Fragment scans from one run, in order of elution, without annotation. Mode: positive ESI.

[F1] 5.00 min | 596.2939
(222.8750,15)
(325.1187,16)
(353.2245,23)
(355.2399,52)
(362.1607,16)
(364.1533,17)
(404.1805,17)
(555.2309,28)
(559.3567,26)
(576.2759,18)
(577.2547,23)
(586.1722,16)
(594.2764,76)
(596.2951,100)

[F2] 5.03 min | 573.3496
(121.0886,17)
(130.0795,16)
(213.1638,18)
(348.3441,18)
(377.2842,23)
(399.3758,18)
(460.7470,16)
(504.3150,64)
(518.2908,26)
(520.3039,50)
(521.2918,17)
(522.3217,100)
(523.3187,20)
(536.3112,20)

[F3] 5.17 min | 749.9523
(228.1344,4)
(248.2958,4)
(251.1606,4)
(314.1483,4)
(339.2682,5)
(462.2726,6)
(464.2819,100)
(464.3444,4)
(465.2853,36)
(466.2831,6)
(482.2924,33)
(483.2971,13)
(500.3069,9)
(501.3046,4)

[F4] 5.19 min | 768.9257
(142.0305,13)
(271.1763,13)
(440.3630,15)
(464.2804,100)
(465.2837,49)
(505.2866,15)
(508.2848,13)
(520.2698,15)
(522.2856,81)
(523.2884,13)
(543.2583,14)
(561.3368,16)
(723.7072,13)
(762.4149,16)

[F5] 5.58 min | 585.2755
(155.0784,14)
(155.1131,13)
(167.1284,15)
(184.0763,15)
(223.1746,14)
(226.1002,16)
(233.0786,14)
(285.2063,13)
(337.1707,15)
(409.2271,13)
(410.2330,21)
(467.2931,17)
(506.0154,15)
(585.2769,100)

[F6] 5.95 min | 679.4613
(121.0929,15)
(135.0684,11)
(141.0206,25)
(162.1426,11)
(181.1032,12)
(181.1246,10)
(235.1714,11)
(250.0844,12)
(300.1653,12)
(342.2085,11)
(365.1288,11)
(409.2275,10)
(444.0338,10)
(679.4580,100)

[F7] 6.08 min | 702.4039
(184.0804,41)
(229.1601,15)
(245.0765,13)
(287.1726,14)
(289.1802,12)
(333.1801,100)
(334.1790,22)
(402.2308,14)
(474.2539,41)
(475.2595,25)
(487.1718,16)
(588.3307,18)
(699.3466,22)
(700.3451,16)

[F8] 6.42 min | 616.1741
(84.0876,9)
(115.0927,8)
(137.0646,8)
(214.0117,8)
(217.1228,9)
(223.2103,10)
(346.2024,8)
(385.3398,27)
(395.1673,10)
(517.3197,8)
(557.1677,36)
(558.1612,22)
(614.1863,8)
(616.1761,100)

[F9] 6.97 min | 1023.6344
(100.0210,9)
(104.1156,15)
(105.1195,10)
(315.1956,9)
(379.2909,10)
(480.2997,9)
(484.3029,12)
(522.3542,18)
(523.3604,9)
(544.3398,100)
(545.3441,25)
(545.4296,9)
(546.3405,11)
(696.2935,11)

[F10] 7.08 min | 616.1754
(101.0812,11)
(109.1039,11)
(199.0219,14)
(201.1259,11)
(224.1377,13)
(306.1212,11)
(321.2421,23)
(322.2708,11)
(462.0739,11)
(508.3613,11)
(556.1169,13)
(557.1570,50)
(558.1710,17)
(616.1747,100)

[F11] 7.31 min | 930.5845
(165.9153,16)
(223.1065,18)
(264.1361,12)
(311.3115,14)
(341.3039,100)
(342.3063,39)
(415.1519,15)
(425.3762,13)
(471.2495,16)
(482.3259,42)
(483.1531,14)
(487.2141,14)
(705.4926,13)
(776.5708,15)

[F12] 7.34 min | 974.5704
(88.0468,26)
(106.0555,20)
(155.0143,20)
(184.0768,23)
(341.3030,97)
(342.3101,17)
(421.2722,37)
(422.2672,14)
(508.3006,28)
(524.3654,41)
(525.3672,19)
(526.3121,100)
(527.3158,32)
(528.3087,14)

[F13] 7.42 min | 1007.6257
(216.0607,7)
(341.3068,19)
(342.2991,8)
(461.9969,7)
(464.3159,25)
(482.3222,100)
(483.3228,27)
(504.3021,11)
(505.3140,13)
(524.3709,32)
(525.3818,7)
(526.2866,49)
(527.2902,8)
(528.2979,9)

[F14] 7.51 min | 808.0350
(184.0781,70)
(291.1948,15)
(392.0161,15)
(504.2998,15)
(519.3107,16)
(524.3780,15)
(537.3820,18)
(538.4000,16)
(544.3480,16)
(546.3503,100)
(547.3543,48)
(627.5281,18)
(657.3298,15)
(805.5129,22)

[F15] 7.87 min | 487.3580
(132.1092,8)
(199.1349,9)
(201.0216,8)
(215.1354,8)
(223.1062,11)
(261.1816,10)
(339.1718,9)
(343.2164,8)
(424.9821,8)
(437.1861,8)
(445.2278,8)
(451.8374,9)
(485.3660,8)
(487.3574,100)

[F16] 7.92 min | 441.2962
(86.1026,30)
(96.0984,42)
(98.9929,99)
(127.0167,54)
(128.0987,42)
(162.1021,32)
(169.0330,34)
(172.0258,32)
(197.0704,30)
(240.8075,30)
(296.1219,30)
(313.2705,87)
(313.3138,33)
(441.2946,100)

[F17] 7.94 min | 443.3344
(100.0886,10)
(109.0812,9)
(142.9513,9)
(147.8745,9)
(159.0770,8)
(188.1168,8)
(207.1727,10)
(240.0864,9)
(283.7617,9)
(327.3017,8)
(389.2861,8)
(405.1003,11)
(441.2987,11)
(443.3319,100)

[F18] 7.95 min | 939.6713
(197.0538,7)
(231.1015,7)
(349.1159,7)
(421.2318,7)
(422.2785,10)
(425.1673,8)
(425.2673,23)
(524.9847,7)
(527.7941,8)
(537.3967,100)
(538.3984,57)
(539.3956,12)
(539.4944,8)
(641.4050,12)

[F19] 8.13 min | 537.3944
(119.0910,5)
(133.0019,4)
(134.0354,4)
(145.0216,4)
(248.7815,4)
(273.9201,4)
(281.2957,4)
(282.2811,5)
(332.1708,4)
(337.2148,4)
(369.2129,4)
(452.3832,4)
(457.3449,5)
(537.3931,100)

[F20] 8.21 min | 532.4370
(107.0931,11)
(115.0269,16)
(138.0716,12)
(143.0200,100)
(143.9605,14)
(144.0225,19)
(216.0636,12)
(225.1387,12)
(251.2012,12)
(381.3062,11)
(423.8232,12)
(434.2773,15)
(462.2723,11)
(499.1880,13)

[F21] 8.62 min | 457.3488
(81.0787,10)
(122.0660,9)
(132.0501,10)
(166.0230,10)
(175.1450,9)
(177.1341,9)
(202.0972,9)
(241.1379,9)
(256.2551,9)
(287.0427,11)
(338.4097,9)
(343.2207,9)
(427.2933,13)
(457.3499,100)

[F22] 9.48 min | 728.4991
(175.1346,22)
(181.2044,16)
(184.0768,100)
(186.1245,44)
(186.1585,17)
(206.0636,16)
(233.1730,16)
(302.2103,16)
(342.1563,16)
(361.2673,23)
(585.5144,21)
(590.5345,16)
(726.5451,21)
(728.5076,41)

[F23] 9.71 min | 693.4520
(79.0688,6)
(135.0797,7)
(184.0766,10)
(227.1319,7)
(240.0858,6)
(309.1297,6)
(323.2926,7)
(416.9352,7)
(437.2150,9)
(505.3473,17)
(551.4991,8)
(594.8562,7)
(691.4610,8)
(693.4540,100)

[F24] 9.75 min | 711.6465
(105.0788,12)
(169.1157,12)
(184.0799,13)
(185.0774,20)
(186.0857,13)
(267.1620,12)
(366.2729,16)
(367.3167,100)
(368.3300,24)
(409.2033,13)
(423.1569,13)
(608.4046,13)
(708.5475,12)
(709.4473,16)

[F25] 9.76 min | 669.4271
(87.0524,15)
(88.0612,17)
(145.0941,19)
(203.1332,15)
(219.1484,17)
(230.1412,13)
(233.1758,22)
(261.1708,25)
(287.1803,14)
(316.7112,15)
(359.2069,19)
(667.3967,15)
(667.4450,17)
(669.4332,100)

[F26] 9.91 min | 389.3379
(131.0058,10)
(149.0271,100)
(150.0350,25)
(159.1293,11)
(173.9184,10)
(209.0736,11)
(262.1913,11)
(283.1435,12)
(303.2827,10)
(329.1955,11)
(329.2387,11)
(334.1296,12)
(387.1915,30)
(389.3435,12)

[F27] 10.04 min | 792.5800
(54.9995,10)
(132.1094,9)
(164.0097,10)
(184.0765,100)
(184.1121,10)
(185.0795,27)
(215.1503,9)
(342.3079,10)
(603.5386,10)
(604.5357,19)
(607.3750,12)
(651.5396,12)
(652.5311,11)
(663.4395,9)

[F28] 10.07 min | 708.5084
(125.0039,9)
(184.0759,100)
(185.0839,10)
(495.2641,28)
(496.2698,19)
(497.2876,8)
(551.3284,43)
(552.3281,28)
(553.3280,8)
(607.3885,90)
(608.3922,26)
(609.3951,16)
(663.4498,43)
(664.4562,27)

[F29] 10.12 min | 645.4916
(95.0938,9)
(109.1062,12)
(117.0953,9)
(123.0452,11)
(242.8479,9)
(278.1708,9)
(375.1331,8)
(416.3641,11)
(530.4509,8)
(574.5121,10)
(620.0587,10)
(623.5433,10)
(642.5617,10)
(645.4930,100)

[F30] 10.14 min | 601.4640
(124.0938,11)
(177.1236,10)
(203.0592,13)
(265.1841,10)
(278.9971,10)
(286.3192,11)
(315.8916,10)
(327.2552,10)
(357.1435,10)
(408.3237,10)
(598.4561,10)
(599.1274,14)
(599.4437,10)
(601.4656,100)

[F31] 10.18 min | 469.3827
(104.9910,14)
(106.0732,14)
(139.0401,12)
(160.0331,13)
(184.1138,14)
(185.0644,15)
(191.0777,12)
(263.1994,13)
(265.1175,14)
(281.1184,14)
(288.8802,13)
(306.2842,12)
(439.2412,14)
(469.3806,100)

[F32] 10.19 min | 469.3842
(95.0915,8)
(125.9299,9)
(132.1089,12)
(140.0732,9)
(142.9413,12)
(147.1207,11)
(193.1218,10)
(272.1816,8)
(361.2710,9)
(365.3251,9)
(409.1859,9)
(452.0858,8)
(467.2920,12)
(469.3834,100)

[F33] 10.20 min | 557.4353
(169.0531,13)
(203.1348,14)
(225.2397,14)
(277.1396,16)
(285.2862,13)
(293.1696,13)
(297.0145,14)
(301.2328,14)
(387.1735,17)
(457.4100,17)
(544.5415,18)
(555.3751,19)
(555.4829,18)
(557.4365,100)

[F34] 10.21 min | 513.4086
(165.1705,9)
(189.1699,11)
(227.1829,11)
(235.1065,10)
(309.8076,9)
(318.7866,13)
(373.2436,10)
(448.4076,10)
(451.1901,10)
(451.3843,12)
(458.9927,9)
(469.3101,10)
(511.2504,9)
(513.4068,100)

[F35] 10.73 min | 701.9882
(115.0833,52)
(140.0734,34)
(157.1245,100)
(158.1253,52)
(177.1241,34)
(215.1382,33)
(215.1662,62)
(235.1635,62)
(369.3572,38)
(417.2477,39)
(563.5341,50)
(587.4640,34)
(698.9498,80)
(699.3867,41)

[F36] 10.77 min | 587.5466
(131.0398,12)
(223.8519,11)
(263.2608,13)
(269.1309,11)
(300.3093,11)
(360.3066,12)
(361.1468,12)
(367.9480,12)
(484.0964,13)
(543.4897,12)
(583.0373,11)
(585.4764,28)
(585.5407,12)
(587.5435,100)

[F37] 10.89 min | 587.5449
(123.0951,7)
(124.0895,6)
(180.8961,7)
(227.0954,5)
(263.1953,6)
(283.2779,5)
(310.3144,6)
(397.8369,6)
(469.6657,7)
(543.4366,7)
(553.1834,6)
(585.4586,9)
(585.4780,10)
(587.5419,100)

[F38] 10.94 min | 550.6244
(142.9432,27)
(176.0610,22)
(219.0654,20)
(221.1031,13)
(223.0968,16)
(262.2422,12)
(281.1348,12)
(328.1965,13)
(346.2013,13)
(415.3449,13)
(528.1392,15)
(531.3464,15)
(547.4324,12)
(550.6232,100)

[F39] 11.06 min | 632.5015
(111.0853,12)
(123.0958,11)
(125.0286,11)
(151.0820,14)
(161.1368,12)
(177.0997,11)
(191.1126,13)
(202.1277,29)
(283.2629,11)
(363.2737,11)
(616.2626,11)
(617.4784,13)
(629.5537,18)
(632.5042,100)

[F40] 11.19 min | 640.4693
(104.9157,16)
(106.0937,12)
(204.1091,22)
(205.1054,12)
(217.1109,21)
(217.1636,15)
(232.1335,100)
(233.1384,22)
(255.0849,11)
(282.1729,10)
(283.2627,10)
(339.3018,10)
(594.5609,10)
(624.4338,18)

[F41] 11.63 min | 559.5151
(99.1286,36)
(123.0408,38)
(138.0766,36)
(209.0195,33)
(220.2212,40)
(221.0421,33)
(300.2827,35)
(316.1848,34)
(359.3332,31)
(439.8387,38)
(515.3105,51)
(536.3413,34)
(557.4951,33)
(559.5127,100)

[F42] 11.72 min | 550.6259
(90.9815,19)
(135.0081,16)
(175.9558,15)
(226.9646,18)
(262.9836,16)
(293.1623,15)
(317.2700,15)
(359.1137,14)
(363.2125,15)
(372.1889,15)
(421.2244,15)
(548.3882,15)
(548.4412,24)
(550.6235,100)

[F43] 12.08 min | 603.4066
(90.9948,21)
(134.0283,14)
(157.1222,16)
(173.0607,15)
(213.0123,14)
(221.0082,20)
(239.9812,14)
(296.9842,16)
(333.2472,17)
(483.5501,14)
(500.1877,15)
(565.9666,15)
(601.4651,15)
(603.4070,100)

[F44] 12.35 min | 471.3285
(98.9248,14)
(112.1311,14)
(116.0651,13)
(135.0084,19)
(151.0115,16)
(179.0015,14)
(183.1689,16)
(194.0269,17)
(250.0719,19)
(268.1989,15)
(344.2268,14)
(425.2927,14)
(455.3436,15)
(471.3289,100)

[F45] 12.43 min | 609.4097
(80.9583,14)
(111.0867,14)
(123.9412,15)
(205.1393,14)
(236.1282,16)
(281.0042,14)
(282.3121,100)
(283.3168,36)
(482.5302,16)
(522.6567,15)
(538.5805,17)
(588.3799,14)
(607.5246,16)
(609.4105,62)

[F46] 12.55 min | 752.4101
(87.0514,13)
(117.0973,13)
(175.1371,14)
(186.1265,17)
(217.0996,14)
(333.8615,14)
(342.9151,13)
(408.0303,16)
(615.2814,14)
(709.3780,78)
(710.3783,100)
(711.3785,68)
(712.3737,36)
(749.5615,15)

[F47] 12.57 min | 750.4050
(117.0970,14)
(135.9658,12)
(200.1232,12)
(229.1015,11)
(321.1906,12)
(331.1635,11)
(458.2650,12)
(488.2862,11)
(504.5800,12)
(709.3754,100)
(710.3817,62)
(711.3795,79)
(711.4906,17)
(712.3788,37)

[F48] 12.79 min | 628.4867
(190.9298,6)
(200.1181,7)
(207.1182,7)
(216.9266,10)
(226.9535,8)
(233.1213,6)
(256.2645,7)
(267.0126,6)
(369.2272,7)
(494.5626,6)
(560.5013,100)
(561.5048,26)
(562.5055,11)
(628.4780,8)

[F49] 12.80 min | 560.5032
(148.0854,12)
(158.9758,12)
(219.0555,12)
(232.9919,12)
(267.2641,10)
(283.2812,11)
(340.1906,12)
(358.1560,10)
(389.3348,11)
(392.0183,11)
(515.3205,10)
(527.5087,11)
(558.5049,14)
(560.5071,100)

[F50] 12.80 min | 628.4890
(187.0368,12)
(202.1262,12)
(235.1603,16)
(305.0804,16)
(322.9803,13)
(323.9134,12)
(329.1938,16)
(385.1142,14)
(556.3544,12)
(560.5042,100)
(561.5071,78)
(562.5118,29)
(583.5500,13)
(625.4245,12)

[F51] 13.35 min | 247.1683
(80.9551,15)
(82.0353,12)
(107.0667,51)
(108.0704,12)
(123.0472,11)
(124.0917,100)
(125.0935,21)
(129.0408,11)
(148.0918,75)
(149.0938,22)
(160.0963,18)
(165.1250,23)
(176.0878,12)
(189.1227,11)

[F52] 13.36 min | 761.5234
(133.0889,8)
(184.0763,100)
(186.0720,9)
(207.0724,8)
(247.1167,21)
(248.1203,18)
(292.9526,7)
(383.8687,7)
(422.8093,7)
(440.7306,8)
(469.3194,8)
(537.0450,8)
(537.4008,7)
(664.7254,9)

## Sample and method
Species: Mus musculus
MS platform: maXis
Health: healthy
Sex: female
Method: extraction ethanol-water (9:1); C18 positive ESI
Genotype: germ free
Extract: ethanol-water (9:1)
Study: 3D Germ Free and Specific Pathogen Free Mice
